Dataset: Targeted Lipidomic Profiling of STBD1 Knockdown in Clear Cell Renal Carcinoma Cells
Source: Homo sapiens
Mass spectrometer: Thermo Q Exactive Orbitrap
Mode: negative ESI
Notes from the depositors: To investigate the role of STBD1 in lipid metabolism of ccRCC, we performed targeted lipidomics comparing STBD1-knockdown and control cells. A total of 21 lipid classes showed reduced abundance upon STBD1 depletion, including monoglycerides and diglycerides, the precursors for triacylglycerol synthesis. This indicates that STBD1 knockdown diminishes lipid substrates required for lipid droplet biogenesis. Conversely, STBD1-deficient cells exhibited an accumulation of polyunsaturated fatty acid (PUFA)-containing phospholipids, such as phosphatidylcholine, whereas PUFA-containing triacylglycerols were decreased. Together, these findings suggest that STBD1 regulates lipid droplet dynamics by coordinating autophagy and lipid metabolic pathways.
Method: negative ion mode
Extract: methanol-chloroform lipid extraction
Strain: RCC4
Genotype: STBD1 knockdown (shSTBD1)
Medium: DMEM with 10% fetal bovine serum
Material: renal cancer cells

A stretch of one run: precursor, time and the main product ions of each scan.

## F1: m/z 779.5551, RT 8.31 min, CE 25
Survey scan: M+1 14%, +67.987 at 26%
76.9472[19%] 80.0376[18%] 215.9781[15%] 227.2014[68%] 228.2049[57%]
229.2080[37%] 249.8018[20%] 253.2168[69%] 254.2195[84%] 255.2311[38%]
256.2365[57%] 281.2473[36%] 282.2518[71%] 283.2551[25%] 573.7458[18%]
719.5377[100%]

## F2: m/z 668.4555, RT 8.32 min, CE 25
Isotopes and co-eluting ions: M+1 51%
76.9817[35%] 115.9191[100%] 158.9750[91%] 240.8437[32%] 324.8812[43%]
514.9300[38%] 584.7465[37%]

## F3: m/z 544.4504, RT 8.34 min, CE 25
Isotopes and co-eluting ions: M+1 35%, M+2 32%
87.1758[19%] 97.4788[100%] 122.7218[18%] 149.2158[18%]

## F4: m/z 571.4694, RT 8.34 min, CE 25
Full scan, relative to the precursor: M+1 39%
78.0437[86%] 85.0681[88%] 133.0042[92%] 150.1235[100%] 231.2741[94%]
335.2003[84%] 382.2347[90%] 429.7581[92%]

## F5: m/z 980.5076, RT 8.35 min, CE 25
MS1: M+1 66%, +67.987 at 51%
75.1015[3%] 112.9844[100%] 174.9551[5%] 180.9718[7%] 248.9599[4%]
564.7508[3%] 581.0351[6%] 581.1167[4%] 692.0671[3%] 694.4086[4%]
844.4651[4%]

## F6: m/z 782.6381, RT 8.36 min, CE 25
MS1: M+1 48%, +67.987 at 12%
78.9576[5%] 152.9950[3%] 168.0424[15%] 255.2315[2%] 391.2246[1%]
518.2512[1%] 722.6169[100%]

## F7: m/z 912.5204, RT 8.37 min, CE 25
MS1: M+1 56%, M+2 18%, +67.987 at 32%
112.9844[100%] 152.9951[2%] 174.9554[3%] 180.9724[7%] 206.9595[1%]
221.9372[1%] 241.0112[5%] 243.8104[1%] 283.2646[4%] 329.2483[2%]
330.2521[1%] 469.2435[1%]

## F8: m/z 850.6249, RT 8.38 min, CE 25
112.9844[100%] 146.9475[5%] 152.9948[8%] 241.0117[6%] 255.2332[33%]
281.2482[7%] 327.2321[19%] 518.2471[6%] 598.3183[6%] 646.4434[6%]
695.4638[8%] 763.0232[6%] 782.4986[37%] 790.5464[13%]

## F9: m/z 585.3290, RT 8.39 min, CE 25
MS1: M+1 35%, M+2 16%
129.9175[13%] 159.0838[100%] 248.9927[14%] 287.7349[14%] 553.9191[17%]

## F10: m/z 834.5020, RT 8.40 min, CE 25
78.9569[22%] 96.9678[9%] 102.9555[83%] 152.9949[53%] 217.1667[6%]
283.2652[100%] 301.2171[7%] 327.2329[14%] 355.1468[6%] 419.2569[52%]
437.2673[20%] 580.9788[11%] 581.0655[16%] 747.4930[34%]

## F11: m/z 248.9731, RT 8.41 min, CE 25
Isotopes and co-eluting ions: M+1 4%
248.9195[1%] 248.9316[1%] 248.9732[100%] 249.0160[1%] 249.0270[1%]

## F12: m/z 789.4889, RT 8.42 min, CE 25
140.0109[20%] 196.0368[7%] 255.2325[6%] 257.2272[17%] 258.2306[16%]
281.2489[100%] 282.2524[55%] 283.2418[33%] 284.2457[29%] 301.2176[79%]
302.2211[78%] 327.2331[77%] 328.2368[73%] 436.2850[10%] 437.2847[15%]
478.2932[19%] 479.2979[13%] 721.5005[81%]

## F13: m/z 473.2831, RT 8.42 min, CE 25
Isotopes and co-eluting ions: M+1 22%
92.0456[4%] 96.2621[4%] 97.4763[19%] 121.0043[4%] 164.3419[4%]
311.4940[5%] 334.4709[4%] 473.2818[100%]

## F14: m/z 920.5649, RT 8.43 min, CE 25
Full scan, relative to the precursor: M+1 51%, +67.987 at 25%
82.0245[5%] 112.9844[100%] 206.8243[4%] 334.1277[5%]

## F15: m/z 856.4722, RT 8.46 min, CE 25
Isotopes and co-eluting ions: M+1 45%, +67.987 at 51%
112.9839[6%] 140.0112[6%] 156.9796[8%] 196.0381[7%] 257.2270[16%]
281.2495[37%] 283.2431[22%] 301.2175[100%] 327.2330[59%] 337.0335[7%]
380.9907[5%] 405.1782[5%] 436.2843[18%] 516.4150[7%] 546.2700[6%]
562.3977[6%] 720.4965[88%] 788.5253[31%]

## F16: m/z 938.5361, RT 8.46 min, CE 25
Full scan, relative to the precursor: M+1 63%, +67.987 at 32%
112.9845[100%] 164.9259[4%] 185.9229[4%] 476.2234[4%]

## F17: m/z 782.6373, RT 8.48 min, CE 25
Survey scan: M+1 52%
78.9570[7%] 80.9148[4%] 83.0238[8%] 168.0426[16%] 176.1342[1%]
334.0519[2%] 356.8727[2%] 553.8168[1%] 622.8284[2%] 722.6169[100%]

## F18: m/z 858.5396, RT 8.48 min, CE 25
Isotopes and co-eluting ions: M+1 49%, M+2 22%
99.9242[2%] 100.9323[36%] 115.9195[100%] 116.9271[2%] 152.9952[4%]
158.9746[94%] 160.8917[2%] 274.2818[1%] 283.2634[3%] 301.2171[1%]
329.2481[2%] 419.2577[3%] 461.0952[2%] 546.2842[3%] 659.1692[2%]
751.2388[1%] 806.3817[1%] 818.2187[1%]

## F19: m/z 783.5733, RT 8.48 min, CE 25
78.9572[7%] 80.9147[4%] 83.0232[9%] 84.0076[35%] 89.0225[7%]
96.8949[4%] 101.0228[10%] 119.0337[4%] 131.1707[3%] 152.9940[4%]
168.0426[16%] 274.2769[9%] 494.0770[3%] 536.5048[25%] 698.5551[16%]
722.0836[4%] 723.6196[100%]

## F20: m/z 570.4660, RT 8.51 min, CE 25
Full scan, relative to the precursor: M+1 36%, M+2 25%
116.1566[93%] 150.8918[92%] 181.8386[100%] 407.4136[95%]

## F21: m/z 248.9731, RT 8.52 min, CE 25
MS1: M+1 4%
112.9843[1%] 248.9732[100%]

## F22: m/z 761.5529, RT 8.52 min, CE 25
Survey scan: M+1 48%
78.9574[29%] 152.9948[64%] 253.2165[21%] 255.2330[49%] 281.2483[30%]
282.2526[21%] 283.2654[54%] 284.2671[32%] 369.3973[14%] 381.3712[12%]
389.2127[13%] 391.2234[16%] 392.2265[19%] 420.2597[27%] 422.9941[13%]
437.2676[22%] 674.4844[100%] 701.5540[23%]

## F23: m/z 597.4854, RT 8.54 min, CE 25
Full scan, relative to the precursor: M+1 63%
89.9105[86%] 97.4763[100%] 117.1892[89%] 314.4072[85%] 580.9429[90%]
581.0211[100%]

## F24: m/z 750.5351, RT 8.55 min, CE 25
78.9576[4%] 168.0424[17%] 169.0458[2%] 227.2015[5%] 255.2330[5%]
689.5601[5%] 690.5646[100%]

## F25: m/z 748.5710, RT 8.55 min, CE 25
78.9570[8%] 152.9947[9%] 168.0431[17%] 253.2169[8%] 255.2330[46%]
256.2368[26%] 257.2290[7%] 258.2308[10%] 281.2491[42%] 282.2518[25%]
301.2174[36%] 302.2222[41%] 303.2242[20%] 303.9861[6%] 463.2995[11%]
555.8762[6%] 638.8729[7%] 688.5460[100%]

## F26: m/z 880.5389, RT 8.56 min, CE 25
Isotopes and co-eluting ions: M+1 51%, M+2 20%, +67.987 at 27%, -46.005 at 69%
112.9843[100%] 174.9557[29%] 180.9719[7%] 281.2490[26%] 282.2529[24%]
329.2484[14%] 330.2520[18%] 331.2539[8%] 571.2532[7%] 796.0827[8%]
820.5778[22%]

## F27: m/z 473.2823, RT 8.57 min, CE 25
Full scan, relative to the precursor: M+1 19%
112.0032[4%] 270.0335[5%] 309.7315[5%] 473.2831[100%]

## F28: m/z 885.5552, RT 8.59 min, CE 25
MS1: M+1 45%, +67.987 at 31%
112.9844[100%] 180.9721[8%] 201.0852[3%] 241.0122[6%] 283.2653[5%]
303.2328[4%] 319.0694[2%] 399.1590[2%] 680.3986[3%] 689.5565[12%]
781.0680[2%] 885.5584[11%]

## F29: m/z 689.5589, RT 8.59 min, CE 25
77.8791[1%] 78.9577[14%] 93.8795[2%] 103.0053[2%] 116.0041[1%]
140.0110[2%] 168.0423[38%] 196.0373[2%] 227.2011[16%] 228.2053[10%]
253.2174[19%] 254.2206[12%] 255.2334[10%] 256.2375[5%] 281.2484[15%]
282.2520[15%] 390.1815[1%] 689.5646[100%]

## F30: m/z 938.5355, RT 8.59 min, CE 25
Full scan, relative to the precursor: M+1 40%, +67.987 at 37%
78.9514[2%] 112.9844[100%] 139.0756[2%] 161.1939[2%] 180.9726[4%]
389.4163[2%] 530.9418[2%]

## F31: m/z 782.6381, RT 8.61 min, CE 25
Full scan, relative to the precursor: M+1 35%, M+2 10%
168.0423[16%] 283.2632[5%] 286.9054[5%] 417.2419[5%] 531.0436[5%]
722.6170[100%] 768.8792[5%]

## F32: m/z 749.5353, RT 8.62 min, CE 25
78.9576[4%] 168.0423[17%] 255.2329[5%] 283.2640[5%] 689.5603[100%]
749.5340[2%]

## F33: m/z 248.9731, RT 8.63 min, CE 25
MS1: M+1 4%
112.9843[1%] 248.9731[100%]

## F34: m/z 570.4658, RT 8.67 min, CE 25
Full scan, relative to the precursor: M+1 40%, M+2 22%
88.5714[26%] 97.4756[100%] 110.1722[24%] 113.0627[28%] 131.4573[30%]
132.2115[27%] 166.2528[31%] 174.4506[29%]

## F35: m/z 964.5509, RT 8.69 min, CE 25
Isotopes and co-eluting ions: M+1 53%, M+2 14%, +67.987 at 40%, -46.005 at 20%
112.9844[100%] 115.9203[3%] 171.1367[2%] 180.9724[5%] 252.2959[3%]
345.9102[2%] 703.0886[3%] 954.8214[3%]

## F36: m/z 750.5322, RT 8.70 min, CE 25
78.9573[2%] 133.0460[2%] 150.1749[2%] 168.0424[20%] 169.0457[2%]
227.2011[23%] 255.2325[24%] 256.2351[3%] 283.2651[4%] 284.2664[3%]
301.2167[2%] 302.2214[2%] 417.7465[2%] 578.1542[2%] 689.5594[6%]
690.5673[100%] 750.5314[4%]

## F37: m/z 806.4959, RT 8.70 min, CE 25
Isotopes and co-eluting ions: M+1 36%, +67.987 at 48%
255.2334[51%] 259.2418[11%] 303.2332[100%] 401.4346[5%] 452.2743[13%]
738.5093[38%] 746.5629[7%]

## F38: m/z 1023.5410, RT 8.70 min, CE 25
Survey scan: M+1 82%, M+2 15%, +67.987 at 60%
102.9552[13%] 112.9840[15%] 230.1689[13%] 241.0119[17%] 283.2648[11%]
305.2482[24%] 419.2593[12%] 448.8373[10%] 887.5649[100%]

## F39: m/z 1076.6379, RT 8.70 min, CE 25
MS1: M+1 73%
102.9458[11%] 110.9653[11%] 112.0853[11%] 112.9845[14%] 152.9954[13%]
281.2486[100%] 293.9717[11%] 297.0433[12%] 405.1941[10%] 417.2418[55%]
580.9865[15%] 581.0622[14%] 998.6539[95%] 1032.6548[13%]

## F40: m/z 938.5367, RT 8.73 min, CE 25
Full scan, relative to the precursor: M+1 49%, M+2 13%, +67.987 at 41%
112.9844[100%] 127.9487[3%] 128.0226[4%] 180.9727[8%] 327.1039[4%]
546.4884[4%] 580.9385[8%] 581.0251[8%]

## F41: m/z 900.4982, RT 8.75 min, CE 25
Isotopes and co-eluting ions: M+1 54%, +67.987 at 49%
112.9468[4%] 112.9844[31%] 160.8653[4%] 241.0116[6%] 259.2422[5%]
281.2484[34%] 295.7290[4%] 303.2331[100%] 329.2491[18%] 347.0919[4%]
478.2936[7%] 596.3430[5%] 764.5241[70%]

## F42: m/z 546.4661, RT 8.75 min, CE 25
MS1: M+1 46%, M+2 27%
97.4784[100%] 379.2823[19%] 392.9633[21%] 474.7625[19%]

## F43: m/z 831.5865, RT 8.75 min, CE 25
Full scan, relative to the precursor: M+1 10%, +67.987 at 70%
279.2328[100%] 280.2360[84%] 281.2442[92%] 282.2519[68%] 283.2543[24%]
418.7486[23%] 552.8917[28%] 771.5567[65%]

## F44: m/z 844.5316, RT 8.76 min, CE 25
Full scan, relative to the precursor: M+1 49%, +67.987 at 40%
112.9842[100%] 125.9319[7%] 141.9136[8%] 210.1941[7%] 281.2480[12%]
283.2653[19%] 294.9412[7%] 301.7767[7%] 401.2071[8%] 525.1588[8%]
580.9813[24%] 581.0613[11%] 776.5510[11%]

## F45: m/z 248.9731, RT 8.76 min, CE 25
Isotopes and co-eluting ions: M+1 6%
112.9844[1%] 248.9731[100%]

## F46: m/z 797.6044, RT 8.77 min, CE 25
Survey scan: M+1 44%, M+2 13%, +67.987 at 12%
81.9553[2%] 168.0423[3%] 224.0681[1%] 241.2171[42%] 287.2866[1%]
288.2927[100%] 466.2946[4%] 737.5837[31%]

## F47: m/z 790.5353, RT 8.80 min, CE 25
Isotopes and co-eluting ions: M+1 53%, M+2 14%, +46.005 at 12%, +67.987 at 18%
140.0108[5%] 196.0372[3%] 227.2007[6%] 241.2172[20%] 253.2173[8%]
255.2328[6%] 267.2327[5%] 269.2484[3%] 281.2487[62%] 281.2803[3%]
285.2588[5%] 288.2920[2%] 295.2638[2%] 329.2487[100%] 329.2888[3%]
478.2953[5%] 730.5382[16%] 790.5366[17%]

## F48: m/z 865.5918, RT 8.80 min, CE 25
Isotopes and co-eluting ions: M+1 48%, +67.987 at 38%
112.9844[100%] 288.2920[1%] 428.8314[1%] 737.5826[2%]

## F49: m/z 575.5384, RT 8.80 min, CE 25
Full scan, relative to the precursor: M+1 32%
125.0373[6%] 240.2328[8%] 244.2652[8%] 255.7442[6%] 266.2491[20%]
282.2447[7%] 290.9323[7%] 481.5108[11%] 529.5330[100%]

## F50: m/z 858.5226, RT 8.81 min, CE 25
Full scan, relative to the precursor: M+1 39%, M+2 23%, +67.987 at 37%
104.9522[26%] 112.9842[61%] 281.2491[57%] 329.2486[100%] 383.1150[8%]
419.8361[9%] 790.5418[25%]

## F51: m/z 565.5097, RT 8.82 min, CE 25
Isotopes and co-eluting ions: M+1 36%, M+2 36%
100.9867[85%] 118.0159[93%] 316.8737[94%] 359.4176[100%]

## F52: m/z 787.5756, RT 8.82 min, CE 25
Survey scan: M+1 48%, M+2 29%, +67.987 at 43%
78.9572[3%] 81.9551[3%] 152.9955[7%] 168.0428[2%] 241.2173[35%]
281.2495[6%] 282.2541[4%] 283.2645[7%] 284.2677[4%] 288.2926[100%]
417.2422[3%] 418.2482[2%] 419.2567[4%] 466.2939[5%] 541.3947[2%]
700.4956[12%] 737.5834[44%] 783.0122[2%]

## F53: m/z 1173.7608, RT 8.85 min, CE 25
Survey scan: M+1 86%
77.9110[4%] 101.9503[4%] 257.1539[8%] 589.4022[4%] 1173.7588[100%]

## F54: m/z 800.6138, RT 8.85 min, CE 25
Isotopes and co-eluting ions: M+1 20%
168.0427[6%] 168.1048[3%] 241.2172[34%] 242.2202[32%] 243.2245[14%]
288.2926[75%] 289.2960[100%] 290.2994[66%] 291.3018[19%] 349.2645[3%]
352.7540[3%] 467.2997[6%] 468.3006[3%] 561.0685[3%] 707.4193[3%]
738.5852[5%] 739.5930[6%] 740.5928[81%]

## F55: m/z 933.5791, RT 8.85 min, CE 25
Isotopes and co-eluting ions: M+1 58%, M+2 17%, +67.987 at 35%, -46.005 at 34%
112.9844[100%] 180.9722[5%] 288.2916[1%] 373.1641[1%] 484.9156[1%]
500.8227[1%]

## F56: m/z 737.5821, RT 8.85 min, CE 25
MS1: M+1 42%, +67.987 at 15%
168.0426[3%] 224.0688[2%] 227.2005[2%] 228.2053[1%] 241.2171[32%]
287.2859[2%] 288.2926[100%] 466.2955[4%] 677.5311[1%] 737.5834[14%]

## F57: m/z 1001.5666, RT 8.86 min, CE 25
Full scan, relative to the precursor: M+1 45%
112.9844[100%] 124.9882[3%] 165.1784[3%] 180.9720[7%] 190.0631[4%]
204.0292[4%] 248.9611[5%] 352.2551[3%] 642.5392[4%]

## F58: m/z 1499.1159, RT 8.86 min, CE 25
157.1243[5%] 169.1254[5%] 221.9085[5%] 229.1967[6%] 230.2768[6%]
230.7968[5%] 283.2426[35%] 327.2337[100%] 418.2707[15%] 436.2851[32%]
746.5127[66%] 793.5262[6%] 855.6964[6%] 954.4674[6%] 988.3425[6%]
1039.6506[7%]

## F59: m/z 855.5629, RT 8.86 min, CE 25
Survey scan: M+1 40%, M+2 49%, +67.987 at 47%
102.9555[100%] 249.7891[5%] 279.2335[10%] 281.2487[15%] 282.2520[13%]
305.2491[9%] 306.2523[7%] 580.9842[5%] 581.0594[6%] 795.5704[14%]
834.6656[4%]

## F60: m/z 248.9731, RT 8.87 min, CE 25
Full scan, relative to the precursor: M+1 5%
248.9194[1%] 248.9731[100%] 249.0158[1%] 249.0268[1%]

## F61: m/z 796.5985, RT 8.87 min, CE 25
168.0419[3%] 224.0690[1%] 241.2171[36%] 287.2863[100%] 466.2938[5%]
736.5765[38%]

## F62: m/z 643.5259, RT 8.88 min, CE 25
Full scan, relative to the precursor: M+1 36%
97.4791[7%] 97.8652[2%] 112.9843[100%] 137.3913[2%] 175.3901[2%]
185.1127[2%]

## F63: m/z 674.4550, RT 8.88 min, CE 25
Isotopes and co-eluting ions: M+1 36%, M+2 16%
87.9232[27%] 103.9190[62%] 105.9342[8%] 123.9455[13%] 159.9335[12%]
177.9565[10%] 185.9489[20%] 227.2013[13%] 383.1765[72%] 401.1872[17%]
534.4251[12%] 582.4431[25%] 584.4579[9%] 614.4345[10%] 628.4520[54%]
629.4576[23%] 630.4684[14%] 674.4557[100%]

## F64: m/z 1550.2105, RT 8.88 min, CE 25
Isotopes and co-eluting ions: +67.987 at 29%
81.9550[3%] 82.0665[3%] 97.4798[11%] 241.2168[33%] 242.2201[6%]
288.2927[100%] 289.2954[28%] 466.2940[6%] 484.8307[3%] 634.9597[3%]
736.5794[4%] 737.5830[53%] 738.5860[51%] 798.6112[4%] 898.4661[4%]
1249.7177[3%] 1449.0159[3%] 1495.2122[3%]

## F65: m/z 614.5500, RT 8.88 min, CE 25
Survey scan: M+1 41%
84.0071[100%] 110.8645[40%] 123.0652[35%] 166.0806[34%] 262.8725[38%]
370.3765[51%] 444.6585[37%] 504.6169[38%] 529.1411[46%]

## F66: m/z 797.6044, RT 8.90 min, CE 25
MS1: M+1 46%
81.9553[2%] 168.0422[2%] 224.0685[1%] 241.2171[36%] 287.2870[2%]
288.2926[100%] 448.2841[1%] 466.2935[5%] 737.5829[37%]

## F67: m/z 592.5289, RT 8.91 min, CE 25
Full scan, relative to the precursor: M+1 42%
77.0900[40%] 86.1448[36%] 97.4806[100%] 122.4488[38%] 125.4293[42%]
146.4814[44%] 220.3881[46%] 512.4763[43%] 548.1037[44%]

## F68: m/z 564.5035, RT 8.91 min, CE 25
97.4775[100%] 101.8340[79%] 119.5195[88%] 165.9902[78%] 184.5138[82%]
232.5803[82%] 383.5225[78%]

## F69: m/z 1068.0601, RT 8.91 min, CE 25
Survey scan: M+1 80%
157.1342[2%] 237.1446[2%] 376.6709[2%] 462.2419[2%] 468.7983[2%]
493.5116[3%] 520.0411[2%] 554.5365[3%] 555.5289[15%] 602.2399[2%]
843.8609[2%] 1050.0363[3%] 1068.0599[100%]

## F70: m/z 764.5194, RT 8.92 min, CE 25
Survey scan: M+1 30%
140.0109[7%] 196.0374[3%] 227.2032[4%] 241.2171[37%] 255.2324[23%]
259.2423[6%] 281.2483[46%] 303.2332[100%] 303.2683[5%] 329.2487[4%]
478.2948[11%] 580.9576[3%] 581.0322[4%] 598.4667[3%] 704.5202[17%]
764.5291[16%]

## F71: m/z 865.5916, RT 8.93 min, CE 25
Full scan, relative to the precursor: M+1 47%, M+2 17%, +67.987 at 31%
112.9844[100%] 288.2942[2%] 737.5922[1%]

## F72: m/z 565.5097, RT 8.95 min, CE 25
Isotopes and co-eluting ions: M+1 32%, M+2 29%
163.1243[92%] 196.0572[100%] 199.1381[86%] 270.1879[94%] 364.3087[89%]
551.0687[93%]

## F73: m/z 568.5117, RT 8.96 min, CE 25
99.9154[14%] 503.1993[14%] 522.4897[100%] 549.6777[15%]

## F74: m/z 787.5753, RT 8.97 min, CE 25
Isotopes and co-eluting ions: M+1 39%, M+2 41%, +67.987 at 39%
152.9952[5%] 209.1051[3%] 241.2169[29%] 257.1496[3%] 281.2487[9%]
288.2431[4%] 288.2928[100%] 295.0354[3%] 417.2422[4%] 418.2423[4%]
420.2592[4%] 435.2507[3%] 466.2929[6%] 637.3634[3%] 700.5043[9%]
737.5818[41%]
